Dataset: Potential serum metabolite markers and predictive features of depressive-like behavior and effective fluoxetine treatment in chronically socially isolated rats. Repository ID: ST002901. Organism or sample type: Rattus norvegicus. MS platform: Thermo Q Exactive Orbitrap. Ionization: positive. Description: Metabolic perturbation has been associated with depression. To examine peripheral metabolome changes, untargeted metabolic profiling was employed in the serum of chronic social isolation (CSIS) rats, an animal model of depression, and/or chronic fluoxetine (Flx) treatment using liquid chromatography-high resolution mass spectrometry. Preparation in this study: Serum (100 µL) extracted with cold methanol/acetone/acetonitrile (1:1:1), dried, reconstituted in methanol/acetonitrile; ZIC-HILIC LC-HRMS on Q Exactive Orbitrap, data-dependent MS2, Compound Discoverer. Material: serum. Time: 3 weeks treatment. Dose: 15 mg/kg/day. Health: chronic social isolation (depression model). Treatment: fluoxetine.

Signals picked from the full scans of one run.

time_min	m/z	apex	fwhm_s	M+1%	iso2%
2.74	152.0702	9.6e4	30	-	-
2.74	227.1020	8.0e4	10	-	-
2.74	384.3459	6.7e4	23	-	-
2.74	255.1120	6.5e4	10	-	-
2.74	338.3409	6.2e4	26	-	-
2.74	205.0604	2.9e4	13	-	-
2.74	151.0862	2.8e4	17	-	-
2.80	414.1301	1.0e6	13	20	25
2.80	255.1331	8.8e5	10	-	-
2.80	171.0841	6.2e5	13	-	-
2.80	64.0158	5.0e5	36	-	-
2.80	245.0945	4.3e5	10	-	-
2.80	105.0421	4.1e5	13	-	-
2.80	176.0913	3.7e5	13	-	-
2.80	251.0840	3.4e5	10	-	-
2.80	126.0180	3.3e5	10	-	-
2.80	208.0965	3.3e5	16	-	-
2.80	204.0863	2.7e5	20	-	-
2.80	181.0966	2.6e5	10	-	-
2.80	173.0846	2.0e5	13	-	-
2.80	301.1750	2.0e5	23	-	-
2.80	168.0650	1.3e5	13	-	-
2.80	174.0758	1.3e5	13	-	-
2.80	213.1231	1.2e5	13	-	-
2.80	83.0646	1.2e5	13	-	-
2.80	154.0858	1.1e5	13	-	-
2.80	83.0723	5.3e4	13	-	-
2.85	144.9819	1.6e6	36	-	-
2.85	148.0753	4.4e5	13	-	-
2.85	195.1123	3.2e5	13	-	-
2.85	513.2979	2.6e5	10	-	-
2.85	146.0597	1.9e5	10	-	-
2.85	170.1170	1.9e5	16	-	-
2.85	496.2709	1.6e5	13	-	-
2.85	148.0389	1.2e5	16	-	-
2.91	466.3150	1.7e6	13	-	-
2.91	483.3415	1.2e6	13	24	-
2.91	70.0651	1.4e5	55	-	-
2.96	217.1176	1.5e6	16	-	-
2.96	130.0496	1.4e6	16	-	-
2.96	749.2031	1.3e6	13	-	-
2.96	162.0548	1.1e6	16	-	-
2.96	751.2015	1.1e6	13	-	-
3.01	115.0529	1.2e6	13	-	-
3.01	357.1564	6.7e5	13	-	-
3.01	719.1923	4.8e5	29	-	-
3.01	116.0525	4.0e5	10	-	-
3.01	163.0572	2.5e5	13	-	-
3.07	238.1186	1.8e6	29	-	-
3.07	238.1224	1.6e6	23	-	-
3.07	238.1291	1.1e6	29	-	-
3.07	238.1957	8.6e5	16	-	-
3.07	144.0930	6.7e5	23	-	-
3.07	125.0097	5.3e5	23	-	-
3.07	149.0146	2.7e5	26	-	-
3.07	67.0535	2.3e5	26	-	-
3.07	89.0372	2.1e5	19	-	-
3.07	103.0531	1.3e5	29	-	-
3.12	154.0774	1.1e6	26	-	-
3.12	143.0853	7.4e5	26	-	-
3.12	240.1372	6.2e5	26	-	-
3.12	130.0774	5.4e5	26	-	-
3.12	172.0878	5.0e5	26	-	-
3.12	143.0070	4.9e5	23	-	-
3.12	237.0911	4.9e5	26	-	-
3.12	182.0364	4.5e5	29	-	-
3.12	127.0076	3.6e5	32	-	-
3.12	60.2738	2.9e5	23	-	-
3.12	63.0222	1.2e5	26	-	-
3.18	153.0695	1.8e6	23	20	-
3.18	140.0259	1.7e6	19	-	-
3.18	475.1898	1.5e6	23	24	50
3.18	114.0103	6.9e5	16	-	-
3.18	118.0648	6.4e5	29	-	-
3.18	138.9942	6.2e5	29	-	-
3.18	101.0373	5.1e5	16	-	-
3.18	137.0141	4.3e5	26	-	-
3.18	140.9913	4.1e5	16	-	-
3.18	91.0531	3.6e5	19	-	-
3.18	91.9497	3.5e5	23	-	-
3.18	239.9959	3.4e5	32	-	-
3.18	127.0534	3.0e5	26	-	-
3.18	192.0567	2.6e5	23	-	-
3.18	138.0090	2.5e5	26	-	-
3.18	115.0495	2.5e5	19	-	-
3.18	185.1197	2.5e5	29	-	-
3.18	157.0882	2.3e5	26	-	-
3.18	116.0072	1.9e5	26	-	-
3.18	67.0529	1.8e5	26	-	-
3.23	115.0541	1.5e6	22	-	-
3.23	141.0099	1.4e6	23	-	-
3.23	116.0611	1.2e6	23	-	-
3.23	168.0805	9.6e5	29	-	-
3.23	248.0832	7.5e5	19	-	-
3.23	177.0462	6.1e5	29	-	-
3.23	725.2036	5.5e5	13	-	-
3.23	142.0230	4.7e5	23	-	-
3.23	144.0565	3.5e5	23	-	-
3.28	238.1407	1.8e6	29	-	-
3.28	238.0537	1.1e6	29	-	-
3.28	587.1728	7.3e5	13	-	-
3.28	264.0531	5.9e5	16	-	-
3.28	141.0694	4.0e5	29	-	-
3.28	142.0775	3.1e5	29	-	-
3.44	640.4397	8.3e5	13	-	-
3.44	170.1171	6.0e5	13	-	-
3.44	227.1020	4.9e5	29	-	-
3.44	184.0600	4.1e5	26	-	-
3.44	335.0209	2.5e5	10	-	-
3.44	120.0653	2.1e5	22	-	-
3.44	208.0964	1.7e5	19	-	-
3.44	170.0807	1.1e5	22	-	-
3.44	114.0659	1.1e5	26	-	-
3.50	61.0452	9.0e5	13	-	-
3.50	61.0336	6.5e5	10	-	-
3.50	61.0353	6.2e5	16	-	-
3.50	284.3303	5.7e5	13	-	-
3.50	61.0432	5.3e5	10	-	-
3.50	414.1297	2.2e5	26	-	-
3.55	206.0726	1.7e6	13	14	23
3.55	103.0629	1.1e6	16	-	-
3.55	219.1737	5.0e5	26	-	-
3.55	275.1592	2.4e5	13	-	-
3.55	350.2677	1.6e5	13	-	-
3.55	79.0500	1.5e5	13	-	-
3.55	612.4092	1.1e5	13	-	-
3.55	154.9897	8.5e4	16	-	-
3.55	194.1172	7.7e4	16	-	-
3.55	333.1622	7.4e4	16	-	-
3.60	121.0281	1.3e6	16	-	-
3.60	61.0428	6.8e5	16	-	-
3.60	363.2088	6.8e5	13	-	-
3.60	196.0599	6.6e5	13	-	-
3.60	139.0499	5.3e5	16	-	-
3.60	61.0362	4.6e5	19	-	-
3.60	74.0963	4.0e5	36	-	-
3.60	72.0807	2.1e5	71	-	-
3.60	61.0467	2.1e5	16	-	-
3.60	171.1487	1.5e5	29	-	-
3.60	134.0597	1.3e5	13	-	-
3.60	153.0654	8.4e4	22	-	-
3.60	177.0655	7.5e4	16	-	-
3.60	124.0391	5.8e4	22	-	-
3.65	242.2833	1.2e6	16	-	-
3.65	253.0478	9.8e5	19	-	-
3.65	151.0609	5.8e5	10	-	-
3.65	244.0269	2.9e5	16	-	-
3.65	294.0629	2.8e5	16	-	-
3.65	342.3353	2.6e5	26	-	-
3.65	86.0962	2.4e5	29	-	-
3.65	102.1275	1.9e5	26	-	-
3.65	488.0621	1.7e5	16	-	-
3.65	174.1274	1.5e5	29	-	-
3.65	389.2243	1.5e5	19	-	-
3.71	214.2527	1.1e6	13	-	-
3.71	144.0652	5.0e5	23	-	-
3.71	122.0962	2.1e5	39	-	-
3.71	299.1592	1.9e5	13	-	-
3.71	96.0635	1.6e5	19	-	-
3.71	120.0554	1.0e5	26	-	-
3.76	150.0547	5.8e5	29	-	-
3.76	168.0651	4.4e5	32	-	-
3.76	108.0679	3.6e5	26	-	-
3.82	144.9818	1.8e6	36	-	-
3.82	67.0417	2.4e5	261	-	-
3.87	221.0766	1.4e6	16	-	-
3.87	228.2684	1.2e6	13	-	-
3.87	152.0495	9.5e5	16	-	-
3.87	103.0528	5.4e5	10	-	-
3.87	529.2281	4.5e5	13	-	-
3.87	257.1123	4.2e5	16	-	-
3.87	225.1056	3.0e5	13	-	-
3.87	79.0531	2.5e5	13	-	-
3.87	554.3243	1.8e5	13	-	-
3.93	147.0914	1.4e6	16	-	-
3.93	77.0376	9.3e5	16	-	-
3.93	71.9894	8.9e5	16	-	-
3.93	220.1028	6.3e5	19	-	-
3.93	191.0629	4.5e5	20	-	-
3.93	205.0778	4.4e5	13	-	-
3.93	130.0647	2.2e5	26	-	-
3.98	115.0500	1.2e6	13	-	-
3.98	90.0548	8.9e5	52	-	-
3.98	112.0503	6.4e5	13	-	-
3.98	83.0574	6.0e5	32	-	-
4.03	120.0555	1.7e5	26	-	-
4.09	60.0230	1.6e6	16	-	-
4.09	115.0534	1.2e6	13	-	-
4.09	116.0611	7.0e5	10	-	-
4.09	143.0852	6.3e5	13	-	-
4.09	60.0445	5.8e5	36	-	-
4.09	130.0774	5.0e5	10	-	-
4.09	138.9942	4.9e5	10	-	-
4.09	143.0069	4.3e5	10	-	-
4.09	248.0832	4.2e5	13	-	-
4.09	114.0103	4.1e5	10	-	-
4.09	177.0463	3.8e5	23	-	-
4.09	116.0572	2.5e5	10	-	-
4.09	156.0805	1.9e5	10	-	-
4.09	91.0531	1.7e5	23	-	-
4.14	153.0694	1.6e6	13	-	-
4.14	165.0276	1.5e6	10	-	-
4.14	167.0068	1.4e6	13	-	-
4.14	140.0259	1.3e6	16	-	-
4.14	141.0099	1.1e6	16	-	-
4.14	154.0774	1.1e6	10	-	-
4.14	168.0805	1.1e6	13	-	-
4.14	84.0572	9.3e5	52	-	-
4.14	83.0579	7.2e5	39	-	-
4.14	356.3508	5.8e5	10	-	-
4.14	172.0879	5.3e5	10	-	-
4.14	118.0648	5.1e5	32	-	-
4.14	342.3355	5.0e5	23	-	-
4.14	142.0229	4.7e5	16	-	-
4.14	82.0480	3.9e5	178	-	-
4.14	182.0363	3.8e5	13	-	-
4.14	144.0931	3.8e5	13	-	-
4.14	149.0145	3.3e5	13	-	-
4.14	60.2738	2.6e5	10	-	-
4.14	141.0695	2.2e5	13	-	-
4.14	84.0442	2.0e5	95	-	-
4.14	370.3664	1.8e5	23	-	-
4.14	495.6521	1.8e5	13	-	-
4.19	181.0526	3.5e5	19	-	-
4.25	83.0558	1.3e5	13	-	-
4.25	174.0759	6.2e4	23	-	-
4.30	464.2817	1.4e6	20	31	4
4.30	144.9819	1.4e6	13	-	-
4.30	104.1068	8.1e5	33	-	-
4.30	482.2922	6.8e5	20	26	-
4.30	522.2847	2.3e5	16	32	-
4.30	647.3378	2.1e5	16	32	-
4.30	230.1748	1.4e5	13	-	-
4.30	390.3354	9.6e4	10	-	-
4.30	235.0891	9.4e4	20	-	-
4.30	343.3394	8.8e4	10	-	-
4.30	120.0806	6.3e4	26	-	-
4.30	161.1071	5.3e4	20	-	-
4.30	227.0834	4.1e4	83	-	-
4.30	103.0630	3.8e4	33	-	-
4.30	60.0809	3.6e4	103	-	-
4.30	142.1225	2.9e4	23	-	-
4.30	105.9533	2.5e4	89	-	-
4.36	188.2005	3.4e5	13	-	-
4.36	531.3088	1.9e5	16	31	-
4.36	271.2736	1.5e5	16	-	-
4.36	318.2800	1.5e5	13	-	-
4.36	256.2624	1.3e5	16	-	-
4.36	68.5672	1.2e5	13	-	-
4.36	146.0598	1.1e5	23	-	-
4.36	63.2740	5.5e4	16	-	-
4.36	414.1302	5.1e4	23	-	-
4.36	211.1075	4.8e4	16	-	-
4.36	132.0805	4.7e4	23	-	-
4.36	197.0739	4.7e4	13	-	-
4.36	63.0440	4.7e4	16	-	-
4.36	177.0656	4.4e4	26	-	-
4.36	139.1226	4.2e4	16	-	-
4.36	180.0473	3.4e4	16	-	-
4.36	124.0867	2.2e4	46	-	-
4.36	184.1329	2.1e4	63	-	-
4.41	233.1126	2.3e5	20	-	-
4.41	137.0456	2.0e5	13	-	-
4.41	178.1334	5.7e4	16	-	-
4.41	242.0113	4.3e4	16	-	-
4.41	242.2834	2.7e4	26	-	-
4.47	138.1272	2.5e5	13	-	-
4.47	400.1147	2.5e5	26	27	34
4.47	265.1286	1.2e5	26	-	-
4.47	423.2298	1.1e5	20	27	-
4.47	220.0813	9.6e4	23	-	-
4.47	304.1284	6.8e4	13	-	-
4.47	201.9903	2.4e4	23	-	-
4.52	329.1092	8.2e5	16	18	8
4.52	168.0652	8.1e5	36	10	-
4.52	150.0547	7.9e5	23	-	-
4.52	449.2457	5.3e5	13	25	-
4.52	334.2943	4.3e5	16	21	-
4.52	132.0442	2.6e5	26	11	-
4.52	279.1154	1.7e5	13	-	-
4.52	229.1180	1.5e5	20	-	-
4.52	196.1692	1.5e5	16	-	-
4.52	83.0518	1.1e5	20	-	-
4.52	515.3139	1.1e5	36	44	-
4.52	434.3826	1.0e5	13	27	-
4.52	267.1335	9.0e4	26	-	-
4.52	305.0860	7.7e4	23	-	-
4.52	200.0915	6.6e4	23	-	-
4.52	423.1938	6.4e4	16	-	-
4.52	247.0380	5.8e4	16	-	-
4.52	231.2510	5.6e4	20	-	-
4.52	285.1433	5.3e4	30	-	-
4.52	281.0945	5.0e4	30	-	-
4.52	396.1856	4.9e4	13	-	-
4.52	248.1025	4.5e4	13	-	-
4.52	186.0757	3.9e4	33	-	-
4.52	202.0708	3.5e4	20	-	-
4.52	862.6205	3.3e4	16	-	-
4.52	188.0702	3.0e4	33	-	-
4.52	202.1433	2.8e4	13	-	-
4.52	149.0421	2.5e4	16	-	-
4.52	272.1232	2.5e4	20	-	-
4.52	136.0213	2.4e4	36	-	-
4.58	369.3828	1.8e5	13	-	-
4.58	239.1202	1.5e5	16	-	-
4.58	462.2662	6.5e4	30	32	-
4.58	139.1308	6.4e4	16	-	-
4.58	440.3722	6.2e4	13	-	-
4.58	600.3731	5.5e4	16	-	-
4.58	283.1215	5.3e4	20	-	-
4.58	147.9834	3.8e4	83	-	-
4.58	121.1010	2.7e4	13	-	-
4.63	312.1294	3.5e5	17	12	-
4.63	151.1227	1.9e5	20	-	-
4.63	150.1275	1.9e5	16	-	-
4.63	268.1032	1.8e5	16	-	-
4.63	180.0876	1.7e5	17	-	-
4.63	237.0927	1.2e5	13	-	-
4.63	237.0952	1.1e5	16	-	-
4.63	317.1850	1.0e5	33	25	-
4.63	133.0520	9.9e4	26	-	-
4.63	134.0532	8.0e4	26	-	-
4.63	480.2764	5.9e4	36	-	-
4.63	230.2111	2.6e4	73	-	-
4.63	338.2317	2.4e4	13	-	-
4.69	175.0863	9.8e5	26	9	-
4.69	248.0693	9.0e5	20	9	5
4.69	151.0863	8.0e5	23	8	-
4.69	708.1405	6.1e5	20	31	18
4.69	478.1050	4.9e5	20	17	6
4.69	406.3517	4.3e5	13	22	-
4.69	118.0649	3.8e5	26	8	-
4.69	231.0429	3.2e5	20	-	-
4.69	461.0786	1.6e5	20	21	-
4.69	691.1133	7.5e4	16	35	-
4.69	249.1012	7.2e4	20	-	-
4.69	247.0861	6.4e4	13	-	-
4.69	364.0951	4.5e4	16	-	-
4.69	183.0682	4.0e4	26	-	-
4.69	265.0963	3.8e4	13	-	-
4.69	378.0778	3.8e4	23	-	-
4.74	88.0391	5.0e5	30	-	-
4.74	306.2630	4.4e5	16	19	-
4.74	136.0391	2.7e5	20	-	-
4.74	106.0650	2.5e5	23	9	-
4.74	134.0546	2.0e5	23	-	-
4.74	134.0556	1.9e5	23	-	-
4.74	297.1007	1.4e5	26	-	-
4.74	131.0449	1.4e5	16	-	-
4.74	135.0571	9.3e4	23	-	-
4.74	245.0912	9.0e4	36	-	-
4.74	157.0758	8.0e4	26	-	-
4.74	134.0671	7.5e4	16	-	-
4.74	117.0571	4.4e4	20	-	-
4.74	134.0517	3.6e4	20	-	-
4.74	330.1648	3.3e4	20	-	-
4.74	194.0922	3.2e4	23	-	-
4.74	134.0767	3.0e4	20	-	-
4.74	713.0945	2.7e4	13	-	-
4.74	134.0434	2.5e4	16	-	-
4.80	144.9819	1.6e6	33	-	-
4.80	146.9800	7.9e5	188	-	-
4.80	121.0394	3.9e5	16	6	-
4.80	209.0723	3.1e5	20	15	-
4.80	498.2873	1.4e5	30	29	-
4.80	184.0966	1.4e5	23	-	-
4.80	154.0495	1.2e5	23	-	-
4.80	234.0061	8.2e4	20	-	-
4.80	372.3462	4.7e4	16	-	-
4.80	253.0245	3.8e4	26	-	-
4.80	251.0325	3.7e4	13	-	-
4.80	364.1776	2.8e4	20	-	-
4.80	159.1238	2.5e4	40	-	-
4.80	586.3569	2.2e4	20	-	-
4.80	481.2794	2.0e4	16	-	-
4.85	98.0599	3.2e5	194	7	-
4.85	280.1535	2.3e5	17	17	-
4.85	137.0455	2.1e5	13	-	-
4.85	191.0811	1.4e5	17	-	-
4.85	125.1071	1.2e5	23	-	-
4.85	176.1642	7.7e4	17	-	-
4.85	199.1438	5.6e4	20	-	-
4.85	156.0416	4.8e4	20	-	-
4.85	140.0472	4.5e4	13	-	-
4.85	370.3305	3.0e4	23	-	-
4.85	200.2006	3.0e4	13	-	-
4.85	192.0320	2.4e4	16	-	-
4.85	276.0970	2.2e4	13	-	-
4.91	88.0391	5.6e5	17	-	-
4.91	334.2941	3.8e5	16	17	-
4.91	279.0972	7.2e4	13	-	-
4.91	378.3205	6.7e4	16	-	-
4.91	308.1165	6.1e4	23	-	-
4.91	82.0416	5.7e4	166	-	-
4.91	100.0391	4.4e4	126	-	-
4.91	147.0914	3.9e4	33	-	-
4.91	257.9799	3.2e4	20	-	-
4.91	145.0686	2.5e4	33	-	-
4.91	196.0964	2.0e4	36	-	-
4.96	144.1381	1.0e6	13	10	-
